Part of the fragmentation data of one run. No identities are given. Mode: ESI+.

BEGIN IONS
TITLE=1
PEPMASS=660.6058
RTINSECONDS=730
99.044 43
117.094 45
157.123 64
205.157 42
233.169 43
309.277 999
310.282 119
311.292 365
331.208 48
345.236 31
373.232 36
379.258 33
657.512 89
658.515 110
END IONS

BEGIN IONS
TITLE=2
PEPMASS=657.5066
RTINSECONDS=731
151.108 33
195.118 32
283.258 35
309.278 999
310.281 193
311.260 32
311.290 148
343.182 34
345.200 53
346.240 30
357.225 31
373.237 131
374.228 45
389.253 39
395.366 35
445.284 31
654.524 40
655.496 60
655.540 52
657.502 103
END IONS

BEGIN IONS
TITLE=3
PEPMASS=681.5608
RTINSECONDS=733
216.926 31
284.265 67
337.103 478
338.110 76
365.134 999
366.136 238
367.145 51
397.274 136
664.597 34
678.571 35
679.549 93
681.562 642
END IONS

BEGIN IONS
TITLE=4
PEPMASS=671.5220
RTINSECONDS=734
115.077 78
117.088 97
181.119 106
229.100 76
263.135 119
281.136 167
283.261 169
309.284 196
310.283 108
329.245 75
345.197 105
345.247 76
359.223 134
385.238 139
387.249 999
387.299 97
388.259 176
389.235 107
413.261 79
417.273 85
555.434 89
602.514 185
667.787 232
668.120 255
668.458 159
668.799 119
669.516 193
671.527 461
END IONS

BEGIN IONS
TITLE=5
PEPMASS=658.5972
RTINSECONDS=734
107.087 52
123.040 39
135.120 51
175.131 52
195.120 41
247.127 33
247.245 36
261.187 35
267.216 35
283.275 67
309.279 999
310.280 326
311.292 285
312.295 55
319.188 35
345.234 84
359.236 39
361.232 76
373.237 52
381.255 36
467.306 36
505.333 40
522.152 38
563.383 34
613.417 47
642.096 36
655.517 65
656.490 44
END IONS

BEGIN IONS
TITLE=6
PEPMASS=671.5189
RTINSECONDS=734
215.176 103
263.128 187
264.129 79
281.139 184
283.260 155
301.187 107
303.226 74
309.277 413
310.276 101
329.241 110
361.230 100
384.215 81
385.237 91
387.251 999
388.255 89
389.225 76
602.508 135
603.419 79
603.517 77
648.431 100
651.690 73
667.791 411
668.121 195
668.456 346
668.537 74
668.786 134
669.507 209
671.520 643
END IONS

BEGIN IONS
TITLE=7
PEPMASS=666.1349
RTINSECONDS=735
115.077 121
117.091 142
157.120 78
175.133 240
186.123 109
215.143 113
233.174 185
273.189 61
291.220 65
313.198 73
365.134 118
380.244 70
389.251 126
409.263 65
409.773 67
438.288 57
447.293 238
448.300 66
467.305 99
467.814 67
496.332 57
503.316 61
505.331 185
563.378 179
564.366 57
621.417 122
663.552 999
664.556 571
END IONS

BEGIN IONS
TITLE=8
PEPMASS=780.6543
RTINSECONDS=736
107.086 30
133.099 34
152.120 30
153.093 48
165.125 33
183.211 99
247.281 30
253.217 33
255.229 999
256.178 31
256.234 170
257.239 36
283.259 116
297.279 48
299.261 50
317.208 36
343.280 30
369.337 33
409.782 36
461.294 33
525.859 32
776.630 32
777.552 89
777.613 98
778.581 87
778.686 36
780.645 137
END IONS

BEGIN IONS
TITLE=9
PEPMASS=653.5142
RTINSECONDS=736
337.103 999
338.105 87
339.109 56
369.240 89
505.338 35
651.550 435
END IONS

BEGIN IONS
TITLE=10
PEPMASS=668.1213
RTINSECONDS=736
115.075 204
117.091 630
175.134 640
186.123 373
233.170 420
281.135 446
325.194 230
331.217 324
342.216 249
365.135 262
379.230 264
380.252 465
389.247 502
409.260 307
409.769 344
438.285 469
447.290 628
467.302 353
495.823 221
505.333 664
506.333 287
525.352 393
602.512 312
621.413 297
664.549 596
665.561 999
666.565 451
668.124 772
END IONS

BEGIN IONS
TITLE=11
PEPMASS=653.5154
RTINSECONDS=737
337.103 999
338.108 288
343.223 32
369.240 132
370.241 35
651.553 363
END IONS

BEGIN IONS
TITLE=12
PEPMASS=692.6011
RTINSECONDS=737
105.072 43
109.066 48
117.096 61
119.083 49
137.098 54
151.131 48
221.115 46
226.946 47
235.184 43
255.231 999
256.234 184
283.261 509
284.269 225
297.278 380
298.278 61
307.200 51
311.292 120
411.242 48
412.299 55
513.463 48
563.393 44
667.446 79
667.783 85
668.118 59
668.455 67
689.549 117
690.546 115
690.602 71
END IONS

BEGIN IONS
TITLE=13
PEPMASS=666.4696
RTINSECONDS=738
117.090 447
157.121 221
175.131 374
186.124 162
215.145 156
233.174 444
244.165 137
255.155 124
273.186 143
291.213 250
302.206 144
331.205 189
365.134 134
371.235 125
380.242 144
389.249 360
409.268 173
438.288 266
447.291 491
448.294 119
467.808 132
496.330 289
505.331 488
563.373 417
564.393 116
621.418 464
663.551 999
664.554 703
END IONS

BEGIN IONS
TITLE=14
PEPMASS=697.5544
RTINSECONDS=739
99.040 37
155.129 42
161.126 42
193.123 35
217.165 36
251.028 37
255.226 153
256.233 50
258.117 39
282.277 41
297.279 39
309.279 66
311.290 36
327.142 35
340.705 62
383.218 118
384.222 59
387.254 75
388.246 42
401.225 59
402.287 44
413.264 51
631.461 219
632.461 67
694.470 54
694.737 40
695.572 633
697.555 999
END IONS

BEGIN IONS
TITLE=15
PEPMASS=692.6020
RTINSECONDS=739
125.097 73
133.099 59
149.132 49
177.131 36
187.150 44
237.147 72
255.231 999
256.233 222
263.167 52
269.183 36
283.261 364
284.263 68
294.176 51
297.282 259
298.295 40
311.303 61
312.292 54
383.216 53
389.270 43
453.313 42
622.549 36
633.587 37
679.460 62
689.536 157
689.591 36
690.488 42
690.531 48
690.572 44
END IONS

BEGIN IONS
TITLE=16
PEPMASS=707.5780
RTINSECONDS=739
99.058 50
113.060 46
117.099 52
121.067 45
151.116 46
161.137 48
204.126 45
217.153 52
283.258 103
293.214 46
297.177 80
310.281 45
311.291 126
312.295 57
337.106 54
361.232 106
362.237 84
365.136 999
366.137 220
367.140 59
391.245 48
397.268 77
561.363 55
639.494 100
640.522 50
641.447 88
705.547 66
707.574 534
END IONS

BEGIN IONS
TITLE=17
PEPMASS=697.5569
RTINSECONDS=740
93.069 42
110.063 47
195.107 51
208.140 47
215.010 44
233.156 60
245.145 51
255.233 159
256.237 80
283.259 60
385.241 79
387.235 54
388.266 60
401.227 63
402.228 56
403.235 46
411.249 53
467.818 43
525.346 42
531.422 41
590.076 41
628.514 47
631.471 128
632.477 69
633.475 44
694.614 41
695.574 704
697.560 999
END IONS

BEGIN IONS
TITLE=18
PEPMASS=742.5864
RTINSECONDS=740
117.091 207
157.120 168
166.131 107
175.132 120
215.143 107
257.254 103
272.180 116
302.207 88
305.876 98
381.354 91
389.247 159
397.378 149
409.264 104
411.363 116
467.318 113
559.448 98
563.381 146
583.377 98
598.503 112
612.407 171
621.420 97
679.449 172
737.499 92
738.497 138
738.635 162
739.601 992
740.603 653
742.594 999
END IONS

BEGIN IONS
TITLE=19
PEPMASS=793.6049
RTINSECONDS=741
117.093 114
127.153 86
151.108 69
153.090 78
159.110 78
177.116 68
204.154 70
275.152 85
283.259 94
311.292 167
313.291 80
321.256 68
389.257 75
415.289 73
503.320 89
532.411 74
580.401 72
614.527 69
663.508 75
722.617 75
723.605 78
761.633 68
773.567 82
789.552 97
790.598 99
791.559 127
791.613 239
793.607 999
END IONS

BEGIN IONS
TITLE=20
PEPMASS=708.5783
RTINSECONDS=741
90.976 37
95.079 41
101.057 31
111.080 48
135.079 54
209.113 66
210.119 33
277.169 33
286.239 32
297.169 59
298.276 37
298.974 39
311.298 94
325.207 38
361.234 146
365.136 999
366.137 394
367.146 39
371.252 42
379.244 38
401.229 41
453.290 46
575.484 34
639.497 222
640.507 58
641.430 33
664.483 34
667.784 32
END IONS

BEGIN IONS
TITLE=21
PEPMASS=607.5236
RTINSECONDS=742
93.072 93
95.084 77
107.090 106
129.071 84
133.095 160
139.112 122
157.099 78
158.965 156
173.133 99
207.173 99
208.105 89
217.153 74
226.948 91
248.238 132
249.161 80
255.234 137
283.125 103
295.175 113
324.281 100
351.225 82
365.280 75
366.146 75
400.992 78
431.358 76
525.837 83
551.436 82
605.512 125
607.528 999
END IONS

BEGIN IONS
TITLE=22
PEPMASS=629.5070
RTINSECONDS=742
159.118 56
184.879 39
195.125 38
219.057 66
233.076 66
277.175 40
283.261 999
284.263 130
301.143 40
301.176 48
306.176 45
307.264 52
309.279 109
315.340 43
317.169 81
319.186 96
325.199 56
337.103 47
343.217 90
345.240 401
345.328 42
346.242 98
430.294 41
522.600 40
590.426 40
627.445 73
627.498 103
629.509 496
END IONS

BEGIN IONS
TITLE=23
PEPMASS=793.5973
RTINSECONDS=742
95.047 92
159.118 90
175.138 145
176.119 86
181.124 89
212.156 136
233.175 207
243.176 114
303.209 87
311.292 651
312.289 100
327.280 95
390.254 91
426.870 94
445.398 90
447.302 117
550.525 95
563.365 89
580.344 93
626.482 119
653.506 91
706.637 131
728.533 89
755.577 92
790.599 116
791.564 165
791.617 163
793.605 999
END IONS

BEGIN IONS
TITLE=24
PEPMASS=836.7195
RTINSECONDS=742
160.120 67
203.149 68
203.181 69
221.137 116
259.144 81
277.186 79
295.182 70
311.293 999
312.299 197
365.129 66
379.944 72
447.294 68
511.341 73
549.419 108
550.428 97
554.385 67
583.395 74
631.473 69
680.472 88
704.621 186
709.511 135
768.572 71
788.046 69
832.667 102
833.582 83
833.698 341
834.696 196
836.723 254
END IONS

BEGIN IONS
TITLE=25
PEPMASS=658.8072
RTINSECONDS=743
115.076 154
117.091 233
134.089 61
157.121 134
175.132 300
206.148 68
233.174 343
262.196 70
291.212 180
309.278 999
310.281 226
311.291 380
331.206 102
345.238 67
367.266 81
373.226 101
389.260 63
395.274 75
438.279 87
447.296 129
483.347 60
505.333 92
563.376 94
592.541 58
621.417 80
627.496 133
655.525 91
656.534 89
END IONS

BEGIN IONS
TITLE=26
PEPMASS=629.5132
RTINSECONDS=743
133.083 43
137.095 69
139.113 40
167.106 47
189.165 34
195.126 87
219.037 44
233.076 103
283.265 999
284.269 105
309.277 62
319.185 154
320.180 34
325.196 63
325.336 52
341.105 50
343.225 55
345.236 441
346.214 35
351.215 38
369.236 34
371.221 40
379.265 48
560.517 67
626.484 40
627.343 46
627.495 75
629.506 337
END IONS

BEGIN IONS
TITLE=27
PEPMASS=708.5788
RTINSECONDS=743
135.118 34
139.086 34
153.085 42
153.115 57
175.117 36
186.126 39
187.145 43
207.099 60
207.135 43
211.131 44
211.170 31
243.096 37
267.156 68
312.291 31
343.227 52
361.232 97
365.135 999
366.137 96
455.290 32
467.315 34
639.500 95
640.500 47
641.477 34
667.807 38
705.493 43
705.605 49
706.582 75
708.586 241
END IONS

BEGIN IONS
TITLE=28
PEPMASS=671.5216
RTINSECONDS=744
149.134 34
158.960 46
177.122 33
291.220 37
293.175 39
309.271 66
329.250 34
330.254 51
358.251 33
359.221 43
385.243 41
387.247 999
388.254 172
389.247 76
504.336 33
555.436 51
556.438 50
603.507 41
667.458 62
667.788 616
668.118 437
668.455 435
668.530 49
668.700 42
668.791 189
669.517 80
669.579 45
671.519 769
END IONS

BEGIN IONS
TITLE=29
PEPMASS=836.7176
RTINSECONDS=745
117.090 97
121.105 105
151.075 89
226.948 126
234.173 83
244.161 88
265.159 94
283.175 96
283.259 120
307.292 84
311.291 999
312.297 154
313.294 91
317.258 85
337.103 122
408.260 82
456.334 89
458.290 97
496.344 91
541.400 91
549.432 104
581.406 115
633.468 83
704.606 97
832.686 105
833.559 99
833.698 280
836.713 281
END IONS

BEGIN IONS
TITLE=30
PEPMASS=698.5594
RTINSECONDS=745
109.064 93
123.112 104
161.096 86
167.112 85
175.134 90
265.148 216
283.264 186
296.252 90
309.214 80
309.280 118
362.925 85
387.219 165
387.255 116
389.136 81
392.418 121
403.242 108
412.241 97
413.268 87
560.485 120
586.446 81
625.517 94
627.449 81
631.486 149
632.468 156
695.511 269
695.583 624
696.577 446
698.561 999
END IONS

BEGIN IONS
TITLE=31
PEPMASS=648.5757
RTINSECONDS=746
133.087 35
149.132 40
151.112 33
183.103 31
195.121 52
255.231 480
256.232 50
283.263 311
284.262 56
297.276 201
298.276 49
307.183 39
309.282 31
311.294 93
337.103 999
338.111 106
645.509 40
646.513 39
648.574 46
END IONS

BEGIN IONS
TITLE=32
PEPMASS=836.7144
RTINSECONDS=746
201.160 90
218.922 63
226.950 115
244.166 72
283.175 54
307.262 89
311.254 76
311.293 999
312.300 193
313.297 62
338.255 54
364.269 65
438.791 63
496.325 74
506.324 72
523.298 67
549.435 136
581.407 57
595.041 62
771.591 58
832.680 96
833.607 90
833.683 126
833.737 62
834.641 87
834.696 77
834.731 75
836.717 274
END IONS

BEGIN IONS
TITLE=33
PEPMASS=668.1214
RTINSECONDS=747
115.074 165
117.090 240
157.103 181
175.131 392
186.124 292
215.147 133
233.175 247
247.830 140
273.185 188
342.218 210
365.132 201
371.238 201
380.244 286
389.251 532
409.266 294
438.284 192
438.788 164
447.293 425
448.294 146
467.308 279
505.331 411
525.354 151
563.375 328
564.379 142
621.417 444
622.425 161
665.566 255
668.120 999
END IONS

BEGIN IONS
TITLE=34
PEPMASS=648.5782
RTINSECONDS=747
107.084 39
195.123 49
255.230 409
256.229 82
283.260 239
284.266 59
297.271 82
311.293 88
337.103 999
338.105 158
646.502 35
END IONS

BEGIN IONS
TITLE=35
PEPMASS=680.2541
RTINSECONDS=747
283.263 34
337.106 435
338.105 61
365.135 999
366.141 240
END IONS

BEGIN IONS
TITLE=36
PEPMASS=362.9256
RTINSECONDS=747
90.975 132
95.051 77
105.033 694
106.033 209
158.945 88
158.963 133
163.075 999
164.076 613
165.080 85
169.104 92
226.958 79
243.092 267
344.186 100
END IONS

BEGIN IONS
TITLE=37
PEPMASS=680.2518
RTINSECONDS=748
283.265 70
337.104 489
338.107 95
365.134 999
366.137 246
613.481 40
677.457 34
677.568 62
678.573 37
END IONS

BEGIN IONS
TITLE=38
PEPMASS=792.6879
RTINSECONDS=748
113.130 82
117.088 161
165.120 97
170.093 80
173.125 81
195.105 85
217.146 89
219.147 96
231.186 90
236.133 123
292.211 85
297.279 136
298.300 77
311.293 999
312.298 219
353.291 88
359.234 101
385.221 91
396.317 95
399.375 113
466.328 85
532.414 110
581.351 95
593.479 91
621.414 103
789.608 156
790.668 101
792.698 165
END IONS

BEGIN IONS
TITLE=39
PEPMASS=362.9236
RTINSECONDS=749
90.998 89
91.983 105
105.034 999
158.963 139
163.076 904
164.078 524
165.085 73
184.208 117
197.072 93
243.096 374
303.130 72
361.186 74
361.221 85
END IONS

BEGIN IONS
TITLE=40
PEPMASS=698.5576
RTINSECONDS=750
97.063 91
145.059 133
163.068 76
164.122 68
189.163 82
201.021 76
223.174 69
269.126 68
307.273 161
311.296 76
322.191 73
343.235 70
387.210 117
387.245 141
411.251 89
413.300 167
414.269 80
415.275 73
441.296 94
560.498 310
561.502 204
631.468 108
636.499 77
695.527 188
695.576 693
696.488 81
696.583 473
698.565 999
END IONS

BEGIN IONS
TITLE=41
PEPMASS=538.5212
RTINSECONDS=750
95.083 50
96.082 43
121.103 68
141.126 59
169.197 37
175.012 35
239.978 47
252.266 118
255.174 32
257.259 45
264.266 999
265.270 245
282.275 316
283.284 41
351.292 34
358.940 31
535.474 48
536.459 32
536.489 33
END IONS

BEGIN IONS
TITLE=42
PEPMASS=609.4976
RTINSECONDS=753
99.042 74
125.059 61
125.099 73
133.100 82
153.087 55
153.106 64
177.109 51
183.098 51
187.101 53
226.951 83
227.060 56
299.155 85
309.282 69
310.315 60
311.191 54
325.208 225
327.184 110
353.257 71
353.287 86
441.032 61
467.298 57
489.066 58
542.418 74
569.301 55
606.523 84
607.477 139
607.529 559
609.507 999
END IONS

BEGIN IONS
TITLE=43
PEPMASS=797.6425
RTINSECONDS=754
87.043 174
115.073 354
117.090 601
157.117 194
175.133 999
176.135 155
186.119 181
215.165 169
233.178 156
244.165 180
308.246 141
389.245 181
438.285 155
447.288 194
467.308 185
477.333 146
505.343 286
563.388 283
583.396 137
612.398 191
621.418 200
737.511 273
793.601 153
793.700 165
794.612 337
795.560 493
795.606 511
797.642 928
END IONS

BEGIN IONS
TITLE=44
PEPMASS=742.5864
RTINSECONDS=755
83.084 143
95.087 191
99.079 222
125.121 149
180.111 149
181.192 156
226.949 191
256.231 143
301.261 142
307.263 967
332.195 142
333.206 155
385.234 153
397.381 441
398.385 161
403.244 398
420.278 158
459.248 159
467.810 181
469.296 183
564.377 158
627.498 150
738.539 181
739.540 148
739.598 447
739.728 146
740.604 741
742.587 999
END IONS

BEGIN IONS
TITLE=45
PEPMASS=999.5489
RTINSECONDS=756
157.120 42
226.951 32
337.103 999
338.104 265
685.437 189
686.435 68
996.696 41
997.719 34
END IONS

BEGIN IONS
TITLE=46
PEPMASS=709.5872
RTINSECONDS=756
125.098 62
173.113 45
207.095 51
207.141 54
279.157 49
297.169 95
303.227 48
361.237 41
365.133 999
366.134 254
401.232 128
411.355 41
495.268 238
496.271 51
551.329 233
553.335 62
607.387 259
608.396 80
639.486 142
640.494 104
663.445 135
664.460 80
667.781 100
706.584 45
706.629 58
707.466 43
707.589 96
707.634 63
END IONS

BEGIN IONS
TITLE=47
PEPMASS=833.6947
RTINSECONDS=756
81.072 119
109.095 98
117.090 175
140.088 101
218.981 100
226.959 102
233.162 120
261.220 110
278.246 106
302.993 93
307.256 172
311.256 125
311.291 999
312.293 133
473.367 97
532.426 117
547.419 268
549.375 124
549.425 462
550.435 212
580.410 98
762.555 116
764.569 104
829.625 99
829.688 99
830.627 150
831.678 326
833.692 739
END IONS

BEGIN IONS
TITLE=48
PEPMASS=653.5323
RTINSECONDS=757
195.104 46
255.231 84
257.237 31
317.165 35
337.102 999
338.106 205
341.208 37
369.238 38
651.551 534
653.535 831
END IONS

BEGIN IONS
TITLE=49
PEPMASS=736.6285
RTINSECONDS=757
103.038 77
111.081 121
127.113 89
133.100 149
158.967 82
165.088 82
177.112 114
246.151 93
255.230 999
256.235 115
267.164 78
283.262 179
284.264 94
297.277 159
309.206 74
309.226 81
336.241 77
415.298 84
451.285 94
455.254 90
455.295 78
456.312 81
497.352 129
667.523 79
732.751 77
733.585 235
734.572 164
734.644 78
END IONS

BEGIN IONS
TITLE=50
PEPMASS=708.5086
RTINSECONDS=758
139.111 50
223.136 64
249.143 63
279.157 99
289.099 57
365.134 999
366.139 143
399.220 51
425.269 49
427.274 53
437.346 56
451.286 58
495.263 743
496.274 126
497.264 56
551.325 721
552.329 227
553.337 133
607.384 694
608.391 304
639.487 89
663.450 418
664.445 362
665.462 158
705.556 175
705.637 68
706.603 77
708.518 67
END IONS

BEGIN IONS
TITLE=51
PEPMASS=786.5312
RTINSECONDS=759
107.057 32
123.093 73
124.086 999
125.089 100
191.178 31
233.020 32
262.253 80
285.053 31
307.261 235
308.263 44
309.277 45
429.370 30
445.228 53
499.344 40
531.439 55
721.595 33
783.571 42
783.670 36
784.575 80
784.608 86
END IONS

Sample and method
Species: Homo sapiens
Acquired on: maXis
Study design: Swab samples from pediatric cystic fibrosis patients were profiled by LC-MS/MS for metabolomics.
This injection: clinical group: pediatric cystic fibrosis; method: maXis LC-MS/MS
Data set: Pediatric CF samples
Tags: Cystic fibrosis, pediatric
Repository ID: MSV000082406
